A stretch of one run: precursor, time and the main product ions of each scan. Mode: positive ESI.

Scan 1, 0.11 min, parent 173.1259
54.9425 = 14 | 69.9625 = 21 | 71.9419 = 20 | 89.0350 = 29 | 130.9334 = 19 | 131.0793 = 23 | 131.9623 = 32 | 141.9545 = 22 |
154.9758 = 100 | 158.0826 = 4 | 173.1292 = 98

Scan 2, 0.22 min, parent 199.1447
54.9876 = 6 | 56.9683 = 11 | 57.9370 = 8 | 71.9528 = 10 | 74.0974 = 5 | 96.9959 = 6 | 98.9757 = 93 | 116.9734 = 6 |
116.9837 = 8 | 134.9570 = 7 | 138.9682 = 8 | 140.0013 = 25 | 140.0369 = 5 | 157.0954 = 28 | 157.9540 = 5 | 157.9740 = 39 |
158.0116 = 93 | 175.9850 = 34 | 176.0231 = 24 | 180.9773 = 8 | 181.1170 = 14 | 199.1443 = 100

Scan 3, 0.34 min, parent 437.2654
59.0631 = 73 | 162.0192 = 10 | 170.0943 = 11 | 195.0362 = 16 | 233.0604 = 13 | 237.0859 = 10 | 241.0802 = 18 | 241.1307 = 32 |
242.1331 = 15 | 245.0731 = 8 | 257.1250 = 15 | 258.1104 = 16 | 282.1108 = 8 | 290.0814 = 11 | 299.1348 = 8 | 308.0920 = 10 |
317.1442 = 17 | 375.1813 = 9 | 419.1333 = 9 | 419.1716 = 48 | 420.1292 = 9 | 437.2654 = 100

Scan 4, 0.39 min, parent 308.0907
112.8958 = 10 | 136.9377 = 3 | 165.9660 = 13 | 167.9628 = 15 | 175.0008 = 13 | 176.0002 = 4 | 189.9784 = 3 | 191.9764 = 2 |
207.9880 = 50 | 208.9905 = 8 | 209.9851 = 100 | 210.8692 = 3 | 247.9082 = 2

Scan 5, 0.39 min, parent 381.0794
112.8950 = 6 | 167.9660 = 4 | 207.9893 = 27 | 208.0241 = 3 | 208.9720 = 6 | 208.9935 = 5 | 209.9865 = 51 | 212.8513 = 15 |
222.9904 = 5 | 247.9097 = 4 | 254.8625 = 14 | 266.8611 = 6 | 284.8769 = 3 | 306.0796 = 2 | 306.9379 = 6 | 307.0446 = 62 |
307.8650 = 4 | 307.9637 = 8 | 308.0451 = 48 | 344.8944 = 14 | 344.9980 = 5 | 381.0792 = 100

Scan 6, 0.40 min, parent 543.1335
112.8951 = 21 | 136.9402 = 36 | 166.9492 = 48 | 212.8490 = 24 | 234.9163 = 68 | 270.8271 = 29 | 284.8053 = 23 | 286.8018 = 32 |
294.8720 = 25 | 307.0446 = 35 | 308.0466 = 22 | 308.8498 = 59 | 310.8473 = 22 | 317.0424 = 21 | 332.8935 = 39 | 344.9998 = 34 |
346.9304 = 39 | 346.9977 = 37 | 362.9043 = 22 | 381.0789 = 99 | 444.7366 = 56 | 543.1347 = 100

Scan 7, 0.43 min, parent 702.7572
210.8722 = 7 | 234.9168 = 26 | 236.9143 = 8 | 284.8061 = 9 | 308.8497 = 37 | 310.8471 = 51 | 332.8941 = 32 | 334.8926 = 15 |
348.7836 = 17 | 406.8271 = 8 | 408.8253 = 21 | 446.7617 = 23 | 480.7596 = 15 | 504.8049 = 14 | 506.8013 = 70 | 530.8475 = 8 |
544.7389 = 8 | 578.7361 = 28 | 602.7787 = 9 | 604.7784 = 100 | 642.7181 = 11 | 702.7558 = 33

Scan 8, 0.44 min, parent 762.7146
212.8691 = 12 | 234.9182 = 40 | 236.9134 = 12 | 250.8063 = 15 | 308.8500 = 36 | 310.8480 = 74 | 332.8944 = 33 | 334.8926 = 16 |
348.7860 = 31 | 406.8278 = 10 | 408.8235 = 25 | 446.7610 = 31 | 504.8038 = 17 | 506.8007 = 70 | 566.7537 = 14 | 578.7370 = 13 |
602.7755 = 11 | 604.7777 = 100 | 664.7356 = 15 | 702.6770 = 15 | 702.7522 = 30 | 762.7061 = 18

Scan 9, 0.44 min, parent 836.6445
234.9169 = 57 | 308.8484 = 51 | 310.8481 = 58 | 332.8941 = 71 | 408.7398 = 30 | 446.7620 = 23 | 504.8032 = 28 | 506.7178 = 24 |
506.8029 = 59 | 528.8502 = 21 | 542.7123 = 29 | 566.7618 = 30 | 582.7336 = 22 | 602.7843 = 22 | 604.7813 = 100 | 678.6225 = 28 |
702.6708 = 30 | 702.7526 = 28 | 738.6718 = 23 | 762.7032 = 26 | 776.6080 = 49 | 836.6364 = 69

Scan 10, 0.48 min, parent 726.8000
234.9171 = 57 | 236.9135 = 24 | 316.9204 = 26 | 317.0413 = 100 | 332.8951 = 70 | 334.8927 = 23 | 414.8994 = 20 | 415.0201 = 39 |
484.7477 = 17 | 512.8748 = 33 | 512.9968 = 34 | 528.8488 = 20 | 530.8464 = 43 | 582.7277 = 22 | 610.8488 = 43 | 610.9780 = 28 |
626.8249 = 17 | 628.8273 = 53 | 666.7672 = 14 | 708.8336 = 21 | 708.9547 = 29 | 726.7986 = 13

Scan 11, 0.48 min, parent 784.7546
234.9171 = 84 | 310.8503 = 30 | 316.9211 = 28 | 317.0415 = 81 | 332.8098 = 27 | 332.8960 = 91 | 334.8972 = 67 | 415.0183 = 58 |
430.7879 = 53 | 512.8735 = 51 | 512.9946 = 38 | 528.7664 = 35 | 528.8464 = 61 | 530.8468 = 82 | 610.8533 = 47 | 610.9807 = 33 |
628.8228 = 100 | 724.7198 = 34 | 724.7418 = 30 | 726.7993 = 35 | 727.0232 = 44 | 784.7444 = 39

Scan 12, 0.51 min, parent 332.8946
136.9397 = 86 | 234.9169 = 100 | 332.8942 = 18

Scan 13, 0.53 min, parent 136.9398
55.0315 = 8 | 65.0398 = 2 | 67.0306 = 4 | 78.0339 = 3 | 82.0415 = 2 | 92.0459 = 2 | 94.9274 = 1 | 109.0740 = 2 |
110.0359 = 11 | 118.9203 = 1 | 119.0329 = 4 | 136.9385 = 100

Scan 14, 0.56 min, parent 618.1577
426.1410 = 11 | 445.2332 = 99 | 500.1333 = 2 | 559.1428 = 14 | 618.1581 = 100

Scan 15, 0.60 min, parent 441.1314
214.8473 = 2 | 267.1230 = 13 | 320.9547 = 3 | 380.9558 = 2 | 380.9884 = 4 | 387.0101 = 11 | 387.1801 = 100 | 404.1587 = 2 |
404.2077 = 20 | 404.2561 = 4 | 404.3196 = 2 | 441.1315 = 61

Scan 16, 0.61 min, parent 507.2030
159.1593 = 5 | 167.1284 = 6 | 170.0464 = 6 | 172.0441 = 7 | 184.1551 = 17 | 201.1811 = 9 | 319.1426 = 5 | 321.1406 = 10 |
336.1713 = 21 | 338.1661 = 16 | 353.1940 = 14 | 355.1971 = 15 | 387.0054 = 6 | 387.1799 = 39 | 404.2145 = 9 | 408.9926 = 5 |
441.1306 = 74 | 441.2001 = 22 | 441.2507 = 6 | 441.2783 = 15 | 490.1826 = 13 | 507.2095 = 100

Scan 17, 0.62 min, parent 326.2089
140.9888 = 2 | 181.0183 = 5 | 182.9996 = 3 | 201.0078 = 4 | 219.0179 = 6 | 225.0089 = 32 | 243.0208 = 49 | 261.0303 = 78 |
266.0360 = 6 | 266.1550 = 5 | 284.0475 = 8 | 285.0661 = 5 | 303.0795 = 14 | 326.2090 = 100

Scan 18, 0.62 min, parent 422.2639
212.8562 = 3 | 217.0424 = 2 | 219.0207 = 12 | 225.0122 = 2 | 243.0199 = 12 | 261.0304 = 100 | 266.1504 = 2 | 275.0419 = 2 |
278.9520 = 7 | 279.9545 = 5 | 283.9991 = 3 | 284.0466 = 8 | 303.0764 = 12 | 325.1870 = 3 | 326.0966 = 3 | 326.1716 = 2 |
326.2112 = 66 | 326.2487 = 9 | 337.9441 = 2 | 379.9487 = 4 | 422.2669 = 60

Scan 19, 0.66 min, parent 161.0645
60.9553 = 7 | 82.9988 = 8 | 101.0117 = 9 | 111.0035 = 20 | 143.0564 = 21 | 143.1534 = 100

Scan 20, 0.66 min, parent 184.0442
82.9986 = 54 | 101.0088 = 100 | 101.1103 = 2 | 111.0038 = 61 | 119.0189 = 21 | 124.0244 = 39 | 142.0348 = 20 | 143.0188 = 7 |
143.0554 = 24 | 143.1535 = 3 | 161.0292 = 4 | 161.0661 = 28

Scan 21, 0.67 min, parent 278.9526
98.9753 = 13 | 136.9358 = 62 | 138.9669 = 7 | 149.0235 = 82 | 154.9415 = 6 | 158.9971 = 17 | 160.0465 = 6 | 161.0635 = 13 |
177.9574 = 5 | 184.0849 = 12 | 184.1844 = 6 | 201.0449 = 32 | 205.0849 = 7 | 218.9272 = 28 | 219.0537 = 10 | 236.9394 = 25 |
243.0171 = 9 | 243.1768 = 5 | 244.0304 = 9 | 254.9497 = 8 | 261.0301 = 15 | 278.9516 = 100

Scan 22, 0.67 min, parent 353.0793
59.0623 = 2 | 112.8980 = 2 | 149.0230 = 7 | 173.0497 = 2 | 201.0458 = 6 | 212.9236 = 2 | 214.9637 = 2 | 218.9321 = 3 |
219.0585 = 5 | 236.9395 = 4 | 237.0335 = 2 | 254.9488 = 5 | 261.0354 = 4 | 270.9415 = 2 | 272.9549 = 2 | 278.9518 = 22 |
279.0935 = 17 | 279.1370 = 2 | 292.9289 = 1 | 296.9952 = 2 | 310.9904 = 3 | 353.0793 = 100

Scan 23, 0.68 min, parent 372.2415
59.0631 = 1 | 236.9424 = 1 | 251.1589 = 1 | 254.9500 = 1 | 256.9716 = 1 | 274.9745 = 2 | 278.9521 = 1 | 279.0968 = 1 |
313.1651 = 1 | 323.2195 = 1 | 323.2651 = 1 | 334.9184 = 4 | 342.1967 = 4 | 343.2047 = 1 | 351.9697 = 1 | 353.0815 = 20 |
353.2057 = 1 | 355.1034 = 1 | 356.2130 = 14 | 358.0975 = 1 | 358.2303 = 27 | 372.2442 = 100

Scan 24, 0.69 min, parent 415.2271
119.0854 = 19 | 135.0799 = 3 | 294.8451 = 2 | 353.0807 = 5 | 354.8595 = 3 | 356.2118 = 16 | 358.2297 = 8 | 372.2435 = 100 |
372.8698 = 3

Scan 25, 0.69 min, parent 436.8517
274.8962 = 5 | 278.9505 = 15 | 294.9284 = 6 | 312.8529 = 7 | 316.8945 = 6 | 334.9099 = 11 | 352.9206 = 5 | 354.8758 = 9 |
354.9487 = 6 | 356.2155 = 14 | 358.2320 = 10 | 372.2447 = 100 | 372.8651 = 25 | 376.8445 = 10 | 376.9231 = 12 | 394.8487 = 8 |
414.8776 = 8 | 415.1823 = 6 | 415.2124 = 97 | 415.2829 = 6 | 415.3403 = 6 | 436.8581 = 12

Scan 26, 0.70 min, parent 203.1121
82.9981 = 22 | 101.0084 = 100 | 102.0087 = 8 | 111.0037 = 36 | 112.0059 = 8 | 119.0192 = 23 | 120.9559 = 8 | 125.0213 = 6 |
138.9651 = 12 | 143.0172 = 17 | 143.0362 = 6 | 143.0554 = 45 | 148.9588 = 9 | 156.9740 = 9 | 157.0973 = 5 | 161.0276 = 14 |
161.0654 = 72 | 161.0944 = 11 | 161.9784 = 23 | 179.9876 = 18 | 185.0435 = 5 | 203.1123 = 12

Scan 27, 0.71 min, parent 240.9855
98.9759 = 47 | 109.0758 = 11 | 126.1013 = 4 | 138.9629 = 33 | 140.0017 = 34 | 153.0645 = 10 | 156.9762 = 17 | 158.0141 = 8 |
158.9971 = 11 | 159.0332 = 8 | 170.0909 = 22 | 179.9876 = 7 | 180.9750 = 13 | 181.0101 = 7 | 195.0357 = 100 | 197.1368 = 6 |
198.9843 = 11 | 199.0228 = 5 | 200.0614 = 8 | 221.0919 = 6 | 237.0830 = 53 | 237.1844 = 13

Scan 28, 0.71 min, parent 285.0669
153.0659 = 12 | 159.0345 = 8 | 170.0912 = 20 | 177.0085 = 8 | 180.1137 = 7 | 195.0357 = 45 | 197.1389 = 8 | 198.9850 = 18 |
201.0025 = 7 | 216.9998 = 13 | 225.0103 = 20 | 237.0846 = 20 | 241.0348 = 8 | 241.1295 = 100 | 241.1743 = 7 | 241.2074 = 9 |
243.0235 = 22 | 244.0216 = 9 | 258.9948 = 10 | 261.0306 = 14 | 262.0316 = 6 | 277.0116 = 14

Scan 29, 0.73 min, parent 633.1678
497.1469 = 2 | 498.1508 = 13 | 557.1661 = 60 | 616.1792 = 100 | 633.1770 = 3

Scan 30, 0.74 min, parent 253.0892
59.0633 = 31 | 116.9685 = 20 | 195.0353 = 100 | 253.0892 = 9

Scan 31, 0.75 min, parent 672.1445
496.1570 = 2 | 537.1144 = 4 | 555.1683 = 18 | 610.1432 = 24 | 614.1821 = 100 | 617.1824 = 3 | 642.1345 = 2 | 654.1330 = 55 |
672.1436 = 85

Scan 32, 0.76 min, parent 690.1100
537.1130 = 6 | 555.1681 = 8 | 610.1431 = 29 | 614.1815 = 72 | 616.1768 = 22 | 617.1848 = 4 | 630.1568 = 3 | 632.1740 = 3 |
642.1347 = 4 | 654.1292 = 20 | 672.1432 = 100 | 672.2383 = 4 | 690.1093 = 98

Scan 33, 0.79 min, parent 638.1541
257.1094 = 4 | 276.0240 = 2 | 406.2167 = 6 | 406.2289 = 10 | 406.2486 = 3 | 450.2205 = 16 | 450.2930 = 100 | 468.0175 = 4 |
521.1393 = 7

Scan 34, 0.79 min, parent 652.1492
257.1039 = 5 | 348.0175 = 6 | 406.2286 = 15 | 420.2357 = 5 | 450.2637 = 14 | 450.2903 = 100 | 498.1689 = 5 | 521.1462 = 10 |
521.1667 = 7 | 557.1612 = 8 | 579.1511 = 6 | 594.1497 = 6 | 595.8682 = 4 | 608.1389 = 12 | 616.1257 = 4 | 616.1730 = 39 |
626.1378 = 4 | 638.1445 = 6 | 638.1891 = 4 | 652.1463 = 52

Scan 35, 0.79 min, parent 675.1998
558.1680 = 4 | 614.1821 = 4 | 615.1852 = 26 | 616.1774 = 16 | 617.1808 = 100

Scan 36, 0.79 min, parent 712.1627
556.1754 = 2 | 557.1615 = 3 | 558.1696 = 9 | 608.1458 = 7 | 614.1816 = 8 | 615.1851 = 27 | 616.1769 = 19 | 617.1804 = 100 |
652.1354 = 17 | 670.1483 = 20 | 675.1678 = 2 | 675.2284 = 14 | 712.1595 = 23

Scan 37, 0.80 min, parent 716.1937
539.1143 = 5 | 558.1704 = 5 | 608.1497 = 12 | 611.1486 = 4 | 612.1455 = 33 | 614.1835 = 10 | 615.1862 = 12 | 616.1766 = 17 |
617.1808 = 51 | 618.1848 = 14 | 644.1375 = 3 | 652.1417 = 7 | 654.1331 = 3 | 655.1366 = 6 | 656.1363 = 84 | 670.1492 = 45 |
672.1470 = 4 | 673.1441 = 9 | 674.1451 = 100 | 675.2325 = 5 | 712.1580 = 20 | 712.2089 = 4

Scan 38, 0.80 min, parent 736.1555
539.1168 = 6 | 611.1443 = 4 | 612.1437 = 31 | 614.1788 = 3 | 615.1891 = 3 | 616.1786 = 14 | 617.1794 = 36 | 618.1817 = 69 |
630.1556 = 2 | 638.1512 = 2 | 644.1420 = 4 | 656.1450 = 12 | 670.1443 = 13 | 672.1474 = 4 | 673.1470 = 8 | 674.1456 = 100 |
675.2380 = 6 | 676.1175 = 5 | 676.2302 = 15 | 694.1257 = 9 | 712.1591 = 6 | 716.1561 = 54

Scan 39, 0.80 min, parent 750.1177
558.1649 = 4 | 610.1413 = 8 | 612.1309 = 4 | 612.1544 = 8 | 614.1805 = 5 | 616.1804 = 17 | 617.1810 = 37 | 618.1837 = 100 |
632.1706 = 5 | 654.1393 = 14 | 656.1651 = 9 | 658.1594 = 4 | 670.1434 = 7 | 672.1434 = 20 | 673.1452 = 6 | 674.1481 = 51 |
675.2330 = 6 | 676.2372 = 13 | 694.1228 = 16 | 716.1583 = 31 | 736.1295 = 74 | 750.1165 = 59

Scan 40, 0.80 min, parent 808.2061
555.1708 = 2 | 610.1396 = 9 | 612.1434 = 3 | 614.1820 = 79 | 616.1792 = 12 | 617.1823 = 11 | 618.1831 = 33 | 632.1752 = 6 |
656.1568 = 3 | 670.1353 = 2 | 670.1578 = 3 | 672.1450 = 24 | 674.1486 = 21 | 676.2346 = 3 | 690.2101 = 2 | 694.1326 = 7 |
708.1010 = 2 | 716.1690 = 5 | 736.1304 = 24 | 750.1190 = 29 | 754.1321 = 4 | 808.2103 = 100

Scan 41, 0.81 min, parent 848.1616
555.1631 = 3 | 610.1448 = 8 | 614.1815 = 73 | 616.1734 = 6 | 617.1799 = 5 | 618.1813 = 12 | 654.1313 = 7 | 670.1459 = 2 |
672.1406 = 16 | 674.1435 = 7 | 676.2332 = 2 | 694.1332 = 2 | 716.1594 = 4 | 736.1342 = 9 | 750.1185 = 13 | 808.2097 = 55 |
848.1621 = 100

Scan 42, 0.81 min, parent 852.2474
537.1096 = 3 | 610.1374 = 11 | 614.1808 = 37 | 616.1772 = 49 | 617.1785 = 2 | 618.1804 = 6 | 654.1306 = 3 | 672.1441 = 20 |
674.1487 = 3 | 736.1313 = 4 | 750.0952 = 2 | 750.1238 = 6 | 808.2104 = 28 | 848.1609 = 100 | 852.2542 = 70

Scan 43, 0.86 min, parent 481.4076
59.0633 = 14 | 274.9760 = 1 | 336.9326 = 3 | 354.9440 = 4 | 360.9327 = 1 | 361.0175 = 1 | 370.3143 = 1 | 371.2942 = 1 |
378.8822 = 1 | 378.9408 = 2 | 379.0277 = 1 | 388.3231 = 2 | 395.0698 = 1 | 396.9558 = 7 | 397.0365 = 6 | 406.3341 = 2 |
420.9792 = 1 | 423.3582 = 26 | 439.0017 = 3 | 439.0828 = 2 | 479.8876 = 1 | 481.4114 = 100

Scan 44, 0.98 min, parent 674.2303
557.1633 = 6 | 614.1824 = 26 | 616.1775 = 100 | 674.2306 = 19

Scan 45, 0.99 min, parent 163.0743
51.0265 = 2 | 53.0430 = 48 | 77.0398 = 12 | 102.9698 = 3 | 105.0341 = 92 | 147.0833 = 3 | 163.0747 = 100

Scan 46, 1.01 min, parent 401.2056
59.0638 = 77 | 163.0749 = 3 | 254.9451 = 2 | 258.9953 = 3 | 259.9951 = 3 | 273.9578 = 5 | 278.0103 = 4 | 294.9540 = 3 |
296.9317 = 3 | 314.9686 = 2 | 339.9666 = 3 | 358.9799 = 2 | 380.9546 = 2 | 381.1110 = 100 | 381.2566 = 5 | 381.3124 = 3 |
398.9961 = 3 | 401.2053 = 27

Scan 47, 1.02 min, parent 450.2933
259.2064 = 3 | 310.9102 = 2 | 334.9142 = 5 | 352.9176 = 2 | 357.3145 = 2 | 367.3015 = 5 | 377.1872 = 2 | 381.1104 = 13 |
384.3294 = 12 | 385.3101 = 20 | 401.2059 = 6 | 401.2611 = 2 | 402.3378 = 19 | 403.3218 = 8 | 406.2225 = 2 | 419.3568 = 2 |
420.3483 = 16 | 421.2549 = 2 | 436.9448 = 3 | 437.2062 = 2 | 437.3754 = 73 | 450.2916 = 100

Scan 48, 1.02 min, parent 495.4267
59.0629 = 22 | 367.3048 = 1 | 374.9921 = 1 | 381.1083 = 1 | 384.3270 = 2 | 385.3095 = 4 | 393.0060 = 2 | 402.3324 = 4 |
403.3143 = 1 | 406.2329 = 3 | 419.3663 = 1 | 420.3520 = 4 | 436.9595 = 1 | 437.2268 = 1 | 437.3739 = 38 | 450.2922 = 51 |
493.8548 = 2 | 495.4257 = 100

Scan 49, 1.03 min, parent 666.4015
184.0734 = 30 | 385.3116 = 5 | 393.0083 = 6 | 402.3357 = 5 | 406.2255 = 2 | 437.3756 = 41 | 450.2921 = 26 | 495.3114 = 3 |
495.3617 = 3 | 495.4265 = 100 | 606.1520 = 4 | 616.1890 = 2 | 648.3868 = 2 | 666.3965 = 79

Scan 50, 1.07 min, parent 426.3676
59.0628 = 35 | 184.0717 = 1 | 279.0087 = 1 | 285.2446 = 3 | 298.9792 = 1 | 323.9625 = 1 | 324.0158 = 1 | 403.0084 = 2 |
409.2773 = 2 | 409.3092 = 2 | 409.3534 = 1 | 426.3690 = 100

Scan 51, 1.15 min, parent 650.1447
184.0728 = 18 | 494.3256 = 7 | 555.1494 = 3 | 591.1226 = 7 | 610.3716 = 89 | 614.1610 = 6 | 650.1385 = 100

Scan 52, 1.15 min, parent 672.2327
494.3224 = 3 | 555.1563 = 7 | 591.1243 = 8 | 610.1445 = 4 | 610.3726 = 28 | 614.1794 = 54 | 650.1392 = 100 | 654.1339 = 8 |
672.2354 = 11

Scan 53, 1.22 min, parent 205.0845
59.0652 = 5 | 84.9985 = 4 | 103.0062 = 11 | 113.0022 = 12 | 121.0167 = 4 | 140.9563 = 3 | 145.0166 = 4 | 145.0530 = 14 |
149.0237 = 100 | 163.0301 = 8 | 163.0640 = 25 | 163.0879 = 4 | 163.9740 = 9 | 181.0705 = 4 | 181.9860 = 5 | 187.1133 = 2 |
191.0685 = 3 | 200.0051 = 2

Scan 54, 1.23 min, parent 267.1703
98.9847 = 100 | 146.8719 = 10 | 149.0245 = 14 | 155.0477 = 57 | 163.0615 = 9 | 164.9529 = 13 | 166.0670 = 9 | 169.1030 = 9 |
181.9935 = 12 | 184.9939 = 15 | 203.0071 = 14 | 205.0648 = 12 | 207.0045 = 15 | 209.0179 = 13 | 209.1695 = 14 | 211.1104 = 65 |
220.0240 = 11 | 221.0157 = 61 | 225.1366 = 9 | 226.0129 = 18 | 244.0268 = 26 | 262.0324 = 51

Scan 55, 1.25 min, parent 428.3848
59.0638 = 100 | 136.0616 = 68 | 199.0724 = 27 | 250.0936 = 16 | 256.9699 = 7 | 272.9528 = 11 | 272.9683 = 18 | 274.9758 = 22 |
292.9891 = 5 | 296.9522 = 5 | 296.9662 = 10 | 297.0411 = 10 | 299.1620 = 50 | 314.9633 = 19 | 338.9673 = 10 | 348.0746 = 23 |
387.0018 = 5 | 399.1443 = 6 | 399.2516 = 70 | 399.2744 = 7 | 399.3265 = 56 | 428.3864 = 94

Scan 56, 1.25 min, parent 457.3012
59.0638 = 75 | 184.0731 = 8 | 199.0770 = 12 | 233.9932 = 8 | 250.0955 = 16 | 292.9925 = 7 | 298.0958 = 6 | 299.1655 = 32 |
348.0755 = 15 | 386.0327 = 12 | 399.2489 = 48 | 399.3271 = 17 | 399.3449 = 11 | 399.3747 = 6 | 415.3138 = 17 | 428.0364 = 56 |
428.2451 = 19 | 428.3014 = 25 | 428.3425 = 7 | 428.3835 = 100 | 428.4206 = 11 | 457.3040 = 85

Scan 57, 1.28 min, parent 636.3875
184.0732 = 34 | 385.2734 = 17 | 526.2970 = 12 | 550.3298 = 6 | 568.3391 = 100 | 636.3874 = 29

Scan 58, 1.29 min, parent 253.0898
59.0635 = 41 | 116.9686 = 35 | 134.9786 = 3 | 152.9884 = 2 | 195.0361 = 100 | 237.0836 = 6 | 253.0890 = 7

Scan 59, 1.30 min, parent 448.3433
60.0840 = 1 | 67.0570 = 1 | 81.0720 = 1 | 85.0307 = 3 | 144.1015 = 1 | 147.1181 = 1 | 157.0499 = 1 | 159.1156 = 1 |
389.2673 = 1 | 424.3423 = 12 | 442.3078 = 1 | 442.3544 = 12 | 448.3424 = 100

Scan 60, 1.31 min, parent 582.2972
146.9807 = 4 | 162.9560 = 7 | 359.2537 = 3 | 361.2744 = 38 | 383.2514 = 6 | 448.3431 = 17 | 483.2564 = 13 | 499.2193 = 19 |
502.2927 = 37 | 507.2485 = 17 | 523.2261 = 26 | 542.2526 = 4 | 542.3237 = 17 | 542.3577 = 3 | 558.1705 = 4 | 558.2949 = 83 |
558.3509 = 5 | 566.2410 = 2 | 566.2651 = 4 | 566.3183 = 52 | 566.3757 = 8 | 582.2955 = 100

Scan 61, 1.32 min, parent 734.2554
502.2963 = 2 | 523.2255 = 3 | 558.2986 = 5 | 566.3272 = 4 | 582.2952 = 12 | 616.1776 = 100 | 674.2307 = 23 | 734.2517 = 7

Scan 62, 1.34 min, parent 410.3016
59.0638 = 5 | 149.0228 = 70 | 155.0807 = 3 | 167.0321 = 9 | 184.0740 = 7 | 185.0722 = 2 | 239.1485 = 5 | 261.1460 = 4 |
279.1615 = 6 | 325.0445 = 3 | 344.9637 = 2 | 347.2688 = 2 | 351.0051 = 3 | 368.9832 = 3 | 375.2823 = 3 | 392.3180 = 4 |
393.2095 = 3 | 393.2311 = 15 | 393.2563 = 4 | 393.3122 = 3 | 393.3272 = 9 | 410.3033 = 100

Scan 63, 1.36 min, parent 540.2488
149.0237 = 2 | 177.1136 = 2 | 179.9816 = 3 | 184.0716 = 6 | 327.2004 = 17 | 343.1924 = 11 | 393.2259 = 5 | 393.3182 = 4 |
399.3131 = 3 | 410.2099 = 3 | 410.3026 = 18 | 464.3172 = 2 | 478.3235 = 2 | 479.1876 = 67 | 482.3267 = 22 | 497.2050 = 13 |
498.9691 = 2 | 499.1558 = 2 | 523.4184 = 5 | 523.4415 = 3 | 537.2277 = 2 | 540.2474 = 100

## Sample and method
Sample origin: Rattus norvegicus
Preparation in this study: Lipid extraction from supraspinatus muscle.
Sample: setting: right shoulder; time: 30 days after surgery; health: rotator cuff tear; material: supraspinatus muscle
Dataset: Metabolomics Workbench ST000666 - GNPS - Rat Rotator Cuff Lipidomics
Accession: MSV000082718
